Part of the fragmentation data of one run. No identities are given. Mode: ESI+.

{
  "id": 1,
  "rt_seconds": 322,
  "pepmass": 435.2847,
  "peaks": [[123.055, 999], [180.101, 127], [124.060, 102], [124.040, 85], [171.101, 72], [205.039, 70], [151.111, 64], [125.057, 51], [106.029, 50], [109.101, 46], [105.068, 44], [125.099, 43], [278.224, 43], [107.085, 39], [224.071, 39], [435.282, 39], [273.147, 38], [179.143, 38], [153.059, 37], [189.110, 37], [111.079, 35], [144.081, 35], [297.095, 33], [275.194, 32], [311.150, 31], [128.052, 30], [166.083, 29], [108.080, 29]]
}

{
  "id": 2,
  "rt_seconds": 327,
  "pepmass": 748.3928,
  "peaks": [[180.102, 999], [305.186, 130], [181.105, 123], [444.212, 68], [430.332, 63], [445.220, 38], [126.088, 24], [306.187, 23], [431.332, 22], [155.069, 20], [748.394, 19], [182.108, 18], [168.102, 13], [166.087, 12], [319.134, 12], [446.213, 12], [456.132, 11]]
}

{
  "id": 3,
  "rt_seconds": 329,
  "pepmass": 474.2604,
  "peaks": [[180.102, 999], [181.104, 120], [154.049, 117], [137.059, 95], [147.079, 87], [349.106, 84], [159.119, 84], [168.103, 72], [317.113, 70], [347.167, 70], [377.148, 64], [219.135, 62], [351.181, 61], [126.094, 60], [292.113, 60], [257.116, 60], [373.176, 60], [168.061, 59], [299.103, 57], [120.083, 56], [159.115, 56], [246.075, 56], [454.247, 56], [132.077, 56], [136.108, 55], [313.159, 55], [458.134, 53], [220.133, 52]]
}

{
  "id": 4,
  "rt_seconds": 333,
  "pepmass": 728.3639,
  "peaks": [[728.367, 999], [180.102, 805], [479.200, 775], [603.284, 486], [480.207, 439], [478.201, 399], [605.293, 309], [604.288, 256], [245.076, 240], [430.327, 218], [311.100, 192], [460.195, 189], [168.103, 185], [481.207, 184], [293.181, 179], [604.142, 177], [313.121, 169], [181.104, 164], [478.250, 164], [460.255, 160], [287.140, 159], [195.028, 158], [145.050, 155], [726.265, 154], [173.079, 151], [184.067, 148], [301.152, 148], [155.069, 144]]
}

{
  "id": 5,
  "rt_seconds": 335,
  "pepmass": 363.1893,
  "peaks": [[178.085, 999], [220.097, 771], [179.094, 354], [180.101, 336], [122.098, 311], [361.194, 309], [160.077, 293], [134.096, 262], [107.084, 253], [201.133, 249], [162.051, 246], [162.088, 244], [126.096, 222], [221.093, 222], [121.064, 220], [196.086, 211], [233.101, 204], [233.126, 202], [150.091, 197], [237.162, 188], [345.078, 188], [234.073, 184], [120.113, 179], [291.193, 179], [271.144, 177], [267.858, 175], [136.114, 172], [130.061, 170]]
}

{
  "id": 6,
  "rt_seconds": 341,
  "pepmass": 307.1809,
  "peaks": [[121.065, 999], [307.181, 688], [182.117, 276], [122.097, 248], [180.103, 242], [122.068, 157], [91.056, 80], [185.105, 69], [245.167, 68], [138.089, 66], [215.118, 52], [247.182, 46], [246.169, 44], [124.075, 42], [164.105, 41], [181.098, 40], [183.123, 39], [129.068, 36], [186.112, 33], [107.073, 28], [120.082, 27], [111.102, 27], [162.089, 26], [204.101, 25], [134.096, 25], [106.066, 24], [136.110, 24], [216.125, 24]]
}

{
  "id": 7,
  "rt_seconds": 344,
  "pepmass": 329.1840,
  "peaks": [[329.184, 999], [182.122, 163], [148.072, 138], [122.093, 130], [164.104, 97], [107.050, 89], [238.080, 85], [301.157, 79], [178.055, 72], [257.164, 67], [133.061, 58], [222.068, 57], [256.083, 54], [231.118, 53], [152.097, 50], [264.111, 48], [220.070, 48], [144.091, 44], [276.986, 44], [256.110, 43], [106.075, 42], [218.046, 42], [57.890, 40], [187.032, 40], [111.029, 40], [147.114, 39], [209.164, 39], [124.069, 38]]
}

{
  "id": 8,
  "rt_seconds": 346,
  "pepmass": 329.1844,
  "peaks": [[329.184, 999], [145.067, 104], [253.083, 102], [180.130, 96], [135.083, 93], [204.094, 90], [327.168, 90], [256.266, 89], [177.130, 86], [148.073, 85], [208.076, 83], [252.089, 83], [121.067, 82], [185.129, 82], [157.107, 81], [181.999, 81], [136.094, 80], [215.105, 78], [254.056, 77], [255.077, 77], [286.138, 77], [296.188, 76], [220.067, 71], [251.143, 71], [264.169, 71], [273.175, 71], [301.065, 71], [272.043, 70]]
}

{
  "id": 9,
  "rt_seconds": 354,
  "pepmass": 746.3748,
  "peaks": [[746.373, 999], [180.100, 754], [275.177, 458], [454.195, 368], [728.358, 162], [744.360, 148], [150.089, 140], [293.181, 133], [455.204, 133], [414.335, 118], [305.181, 114], [155.070, 103], [392.195, 101], [276.183, 93], [301.152, 90], [547.275, 90], [444.203, 86], [222.105, 82], [412.187, 76], [743.339, 76], [591.308, 75], [603.237, 72], [181.102, 70], [727.217, 68], [468.248, 67], [452.177, 65], [391.208, 64], [623.343, 63]]
}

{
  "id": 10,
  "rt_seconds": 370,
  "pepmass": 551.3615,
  "peaks": [[426.278, 999], [551.364, 991], [300.184, 722], [301.193, 690], [299.175, 483], [180.102, 391], [302.195, 377], [549.345, 322], [427.274, 294], [425.268, 227], [424.260, 150], [122.096, 103], [217.071, 90], [123.044, 81], [207.116, 78], [283.174, 75], [536.130, 70], [248.126, 69], [167.094, 68], [168.106, 68], [389.233, 68], [438.756, 67], [532.260, 67], [231.144, 65], [530.242, 65], [125.094, 64], [193.089, 64], [243.095, 61]]
}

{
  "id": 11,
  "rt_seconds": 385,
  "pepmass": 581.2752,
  "peaks": [[581.272, 999], [180.101, 448], [212.092, 150], [539.267, 119], [168.101, 113], [181.113, 112], [191.068, 109], [288.083, 90], [546.131, 88], [122.075, 87], [267.138, 84], [284.087, 78], [215.182, 77], [248.131, 77], [196.064, 75], [232.167, 74], [244.181, 74], [329.155, 74], [387.191, 74], [427.204, 74], [239.149, 73], [579.335, 73], [527.192, 72], [283.139, 71], [540.277, 71], [255.081, 70], [416.113, 69], [481.314, 68]]
}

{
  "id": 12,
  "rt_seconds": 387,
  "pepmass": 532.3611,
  "peaks": [[532.367, 999], [180.100, 616], [472.340, 588], [425.300, 470], [161.129, 416], [315.231, 366], [473.346, 362], [454.332, 316], [297.222, 296], [155.064, 217], [455.316, 207], [121.065, 196], [137.060, 196], [316.235, 189], [514.353, 173], [529.346, 159], [474.339, 153], [303.176, 148], [179.106, 143], [168.104, 142], [147.082, 133], [145.102, 132], [181.116, 128], [138.095, 127], [516.328, 123], [163.101, 122], [517.325, 121], [397.095, 117]]
}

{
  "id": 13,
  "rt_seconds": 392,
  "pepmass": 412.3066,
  "peaks": [[412.309, 999], [396.328, 411], [253.194, 315], [147.086, 277], [394.293, 237], [133.103, 226], [172.097, 215], [157.102, 210], [236.158, 207], [159.115, 206], [185.132, 195], [119.083, 188], [301.192, 182], [255.083, 175], [118.085, 169], [145.098, 168], [164.108, 160], [393.062, 158], [187.072, 154], [300.181, 152], [175.148, 148], [149.102, 146], [271.197, 146], [101.059, 145], [168.103, 143], [199.120, 143], [249.165, 143], [410.271, 142]]
}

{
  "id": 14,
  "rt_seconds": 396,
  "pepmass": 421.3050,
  "peaks": [[123.055, 999], [421.303, 317], [124.059, 133], [106.029, 57], [155.143, 50], [295.145, 34], [137.133, 28], [163.148, 23], [255.148, 22], [405.237, 20], [253.270, 20], [113.057, 19], [150.093, 18], [123.118, 18], [93.070, 18], [121.099, 18], [402.078, 18], [225.158, 17], [385.028, 17], [159.114, 17], [317.093, 17], [265.126, 16], [235.125, 16], [248.074, 16], [199.114, 15], [132.055, 15], [245.221, 15], [296.146, 15]]
}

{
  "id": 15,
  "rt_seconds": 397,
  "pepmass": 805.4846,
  "peaks": [[180.101, 999], [513.308, 787], [305.186, 399], [514.309, 300], [148.111, 277], [209.129, 252], [501.311, 148], [181.103, 137], [155.071, 131], [293.180, 111], [388.226, 110], [306.198, 101], [165.141, 95], [168.100, 87], [307.196, 79], [655.330, 67], [119.082, 58], [515.313, 58], [803.402, 58], [189.081, 57], [315.202, 56], [150.085, 55], [585.257, 55], [149.111, 54], [156.077, 54], [803.441, 53], [208.062, 52], [560.118, 49]]
}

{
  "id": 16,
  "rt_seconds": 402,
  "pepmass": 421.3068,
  "peaks": [[123.056, 999], [419.269, 323], [421.304, 145], [124.057, 95], [199.122, 89], [200.130, 88], [106.029, 80], [91.055, 62], [213.139, 47], [327.206, 46], [141.126, 34], [109.077, 23], [201.136, 21], [180.103, 20], [124.038, 18], [328.211, 18], [255.184, 17], [95.086, 17], [133.100, 17], [185.107, 16], [250.162, 16], [123.117, 16], [109.099, 15], [145.101, 14], [295.144, 14], [121.102, 14], [253.247, 14], [269.203, 14]]
}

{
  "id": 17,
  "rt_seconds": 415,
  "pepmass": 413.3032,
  "peaks": [[395.293, 999], [147.116, 655], [258.169, 645], [413.308, 573], [273.218, 557], [109.102, 554], [118.083, 527], [159.115, 508], [161.131, 508], [253.195, 508], [133.104, 485], [255.210, 478], [185.141, 436], [107.082, 422], [157.103, 416], [135.120, 406], [162.113, 403], [175.150, 377], [119.086, 373], [258.154, 373], [121.062, 354], [95.088, 350], [197.139, 350], [216.101, 350], [213.156, 347], [398.334, 347], [293.219, 344], [273.176, 337]]
}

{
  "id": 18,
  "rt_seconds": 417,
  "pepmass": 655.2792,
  "peaks": [[655.276, 999], [180.101, 72], [596.263, 61], [653.368, 35], [175.075, 33], [287.074, 32], [181.107, 31], [126.091, 30], [303.161, 28], [147.110, 28], [597.262, 28], [570.220, 28], [168.099, 27], [537.251, 27], [249.162, 25], [253.043, 24], [169.096, 24], [413.280, 24], [496.278, 24], [518.197, 24], [523.229, 24], [335.196, 24], [45.960, 23], [583.207, 23], [293.178, 22], [464.213, 22], [527.261, 22], [637.176, 22]]
}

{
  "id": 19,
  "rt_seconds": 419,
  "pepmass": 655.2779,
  "peaks": [[655.281, 999], [180.102, 149], [638.369, 84], [105.070, 82], [514.194, 77], [181.102, 75], [109.062, 74], [565.269, 71], [229.158, 70], [201.154, 69], [179.069, 65], [238.104, 62], [247.124, 62], [596.264, 58], [149.100, 57], [305.133, 56], [653.327, 56], [367.246, 55], [344.138, 54], [124.871, 53], [313.086, 53], [360.188, 53], [212.067, 51], [229.881, 51], [488.181, 51], [588.238, 51], [633.243, 51], [597.327, 50]]
}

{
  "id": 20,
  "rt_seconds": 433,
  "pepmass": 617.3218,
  "peaks": [[180.101, 999], [181.105, 137], [490.215, 124], [342.167, 84], [563.261, 67], [155.073, 66], [328.058, 63], [244.065, 59], [415.968, 59], [282.174, 57], [314.142, 57], [492.127, 57], [168.101, 56], [331.128, 55], [163.120, 54], [302.067, 52], [327.178, 52], [599.256, 51], [315.172, 50], [261.186, 48], [319.207, 47], [368.119, 47], [466.209, 46], [269.157, 45], [614.373, 45], [333.164, 44], [361.149, 44], [164.004, 44]]
}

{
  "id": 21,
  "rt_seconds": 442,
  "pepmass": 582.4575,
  "peaks": [[582.457, 999], [300.287, 577], [155.070, 252], [297.121, 250], [180.103, 238], [344.318, 238], [194.122, 207], [161.135, 201], [133.087, 196], [173.126, 182], [271.120, 181], [564.453, 179], [227.121, 176], [441.138, 158], [408.668, 156], [173.078, 153], [432.371, 150], [256.263, 147], [247.151, 145], [370.163, 142], [168.096, 141], [257.170, 141], [277.094, 138], [407.243, 136], [155.048, 135], [459.214, 133], [388.335, 130], [477.381, 127]]
}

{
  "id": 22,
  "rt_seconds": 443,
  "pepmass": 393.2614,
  "peaks": [[393.259, 999], [215.180, 153], [155.071, 136], [355.258, 118], [107.085, 102], [333.240, 96], [337.240, 90], [327.265, 88], [255.198, 84], [372.130, 83], [147.115, 82], [120.084, 75], [133.100, 74], [391.287, 74], [161.133, 73], [391.243, 69], [299.202, 66], [193.128, 65], [328.268, 65], [171.115, 64], [135.034, 63], [309.252, 62], [201.159, 61], [338.256, 60], [255.224, 59], [217.056, 58], [221.147, 58], [109.031, 56]]
}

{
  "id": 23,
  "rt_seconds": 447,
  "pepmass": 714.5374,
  "peaks": [[714.536, 999], [388.341, 177], [432.370, 169], [520.421, 161], [476.398, 145], [433.381, 108], [180.106, 106], [477.403, 103], [564.440, 70], [114.093, 48], [295.228, 48], [589.231, 45], [344.315, 43], [696.370, 42], [389.338, 41], [300.296, 39], [520.496, 38], [263.130, 36], [388.231, 36], [148.083, 35], [238.249, 35], [419.178, 34], [521.422, 34], [423.456, 33], [712.414, 33], [166.132, 33], [124.117, 32], [189.169, 32]]
}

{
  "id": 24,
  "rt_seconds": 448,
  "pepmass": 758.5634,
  "peaks": [[758.561, 999], [520.421, 173], [608.474, 143], [432.364, 129], [476.391, 118], [388.338, 101], [180.103, 99], [564.439, 91], [155.069, 76], [102.054, 72], [153.056, 68], [120.084, 59], [141.056, 58], [401.202, 55], [756.532, 51], [230.119, 50], [299.174, 50], [235.118, 44], [223.176, 43], [311.161, 42], [521.424, 40], [649.821, 40], [280.115, 39], [173.076, 38], [217.075, 38], [261.083, 38], [337.172, 38], [473.150, 38]]
}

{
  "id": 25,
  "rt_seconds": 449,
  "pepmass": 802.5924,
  "peaks": [[802.591, 999], [476.389, 138], [388.341, 104], [180.101, 94], [652.517, 83], [520.420, 82], [473.151, 75], [432.363, 73], [155.069, 71], [564.449, 57], [608.467, 57], [565.459, 54], [120.076, 49], [152.111, 45], [475.127, 45], [492.283, 45], [353.216, 43], [474.127, 43], [433.352, 42], [353.263, 41], [477.405, 40], [435.289, 38], [327.159, 37], [147.078, 35], [799.391, 35], [435.085, 34], [237.088, 34], [257.052, 34]]
}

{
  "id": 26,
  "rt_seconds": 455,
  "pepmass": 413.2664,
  "peaks": [[413.269, 999], [357.277, 240], [159.115, 238], [135.117, 230], [213.160, 196], [147.117, 180], [199.148, 159], [145.105, 147], [173.131, 144], [129.060, 135], [277.217, 134], [119.083, 125], [121.102, 125], [187.116, 124], [271.227, 120], [255.179, 115], [263.201, 115], [161.131, 105], [189.166, 103], [396.224, 102], [195.124, 101], [275.199, 101], [143.082, 98], [149.132, 98], [211.140, 98], [253.198, 97], [148.122, 95], [352.186, 94]]
}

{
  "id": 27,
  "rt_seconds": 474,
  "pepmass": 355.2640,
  "peaks": [[299.221, 999], [145.102, 862], [109.103, 686], [310.258, 609], [199.147, 591], [247.169, 545], [161.133, 503], [211.145, 503], [355.266, 503], [159.117, 485], [107.087, 482], [163.146, 471], [93.067, 461], [121.102, 454], [144.101, 440], [197.189, 440], [309.263, 436], [150.066, 429], [228.144, 426], [133.101, 419], [191.146, 415], [227.182, 411], [225.168, 408], [91.057, 401], [135.119, 401], [249.181, 383], [197.127, 376], [149.132, 366]]
}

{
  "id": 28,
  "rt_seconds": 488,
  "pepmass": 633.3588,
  "peaks": [[633.359, 999], [122.025, 184], [130.086, 181], [274.108, 163], [119.085, 150], [144.104, 149], [145.100, 142], [472.343, 122], [171.116, 117], [131.085, 116], [159.119, 116], [411.253, 113], [135.081, 100], [130.052, 98], [107.085, 94], [456.298, 94], [121.102, 90], [105.072, 83], [164.038, 82], [187.147, 77], [117.070, 76], [576.380, 75], [135.118, 74], [175.153, 73], [412.251, 69], [129.072, 68], [169.103, 67], [183.069, 67]]
}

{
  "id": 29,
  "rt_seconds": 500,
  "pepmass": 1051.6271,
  "peaks": [[526.316, 999], [527.319, 316], [355.264, 274], [309.257, 195], [373.273, 176], [492.310, 91], [528.324, 74], [337.251, 62], [374.274, 61], [356.263, 52], [310.260, 49], [510.322, 42], [508.305, 42], [338.251, 38], [155.071, 33], [173.076, 27], [493.311, 27], [327.269, 26], [339.260, 23], [509.312, 20], [247.172, 18], [245.156, 17], [548.294, 17], [255.172, 16], [121.102, 13], [177.158, 13], [494.299, 12], [526.450, 12]]
}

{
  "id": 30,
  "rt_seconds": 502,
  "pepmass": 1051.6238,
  "peaks": [[526.315, 999], [373.277, 363], [155.070, 362], [309.257, 348], [527.320, 296], [355.261, 258], [492.311, 155], [374.278, 130], [205.108, 123], [356.271, 109], [173.081, 105], [508.314, 97], [528.333, 97], [149.135, 92], [213.114, 92], [243.128, 90], [337.249, 90], [880.429, 87], [327.267, 86], [493.309, 85], [163.150, 83], [357.286, 82], [199.092, 81], [141.057, 79], [417.310, 79], [145.051, 77], [310.260, 77], [426.337, 76]]
}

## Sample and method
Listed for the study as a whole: Homo sapiens, Rattus norvegicus
MS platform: maXis
Preparation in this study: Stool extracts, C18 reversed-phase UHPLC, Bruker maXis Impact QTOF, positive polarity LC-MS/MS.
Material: stool
Method: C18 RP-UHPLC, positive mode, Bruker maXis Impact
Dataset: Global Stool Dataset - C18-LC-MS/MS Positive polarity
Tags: Stool
